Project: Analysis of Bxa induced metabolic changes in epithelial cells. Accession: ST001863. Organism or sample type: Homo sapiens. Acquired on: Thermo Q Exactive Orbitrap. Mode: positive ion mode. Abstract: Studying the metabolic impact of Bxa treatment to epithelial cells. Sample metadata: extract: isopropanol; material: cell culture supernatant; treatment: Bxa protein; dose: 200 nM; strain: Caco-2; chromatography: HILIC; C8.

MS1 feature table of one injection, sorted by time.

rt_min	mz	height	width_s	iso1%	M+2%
10.57	296.066	2.8e4	4	-	-
10.57	614.299	2.0e4	11	-	-
10.58	104.107	8.0e4	4	-	-
10.58	344.148	2.9e4	17	-	-
10.58	537.195	2.3e4	3	20	-
10.58	132.102	1.1e5	3	-	-
10.60	170.081	9.7e4	1	-	-
10.61	362.118	2.2e4	12	-	-
10.62	164.074	2.9e4	7	-	-
10.62	102.055	2.1e4	10	-	-
10.63	163.133	1.4e5	10	-	-
10.65	170.081	9.2e4	5	-	-
10.68	132.102	9.7e4	3	-	-
10.69	158.027	1.2e5	4	-	-
10.69	84.960	6.7e4	90	-	-
10.70	158.027	1.1e5	1	-	-
10.72	132.102	9.9e4	2	-	-
10.73	158.027	1.3e5	8	-	-
10.73	143.997	6.0e4	28	-	-
10.73	250.178	3.7e4	91	-	-
10.74	170.081	9.9e4	4	-	-
10.76	175.119	9.8e4	3	-	-
10.77	141.959	6.7e4	39	-	-
10.77	260.197	3.0e4	4	16	-
10.78	163.133	1.5e5	6	-	-
10.80	132.102	1.0e5	5	-	-
10.82	175.119	8.3e4	18	-	-
10.84	74.096	1.0e5	3	-	-
10.84	170.081	9.2e4	4	-	-
10.88	74.096	1.2e5	11	-	-
10.91	187.126	1.8e4	8	-	-
10.92	132.102	1.1e5	12	-	-
10.99	246.181	5.5e4	4	14	-
11.03	141.959	9.2e4	3	-	-
11.05	197.173	3.9e4	106	-	-
11.11	143.997	6.0e4	47	-	-
11.12	170.081	8.9e4	10	-	-
11.12	74.096	1.1e5	12	-	-
11.13	158.027	1.4e5	25	-	-
11.13	144.982	6.7e4	22	-	-
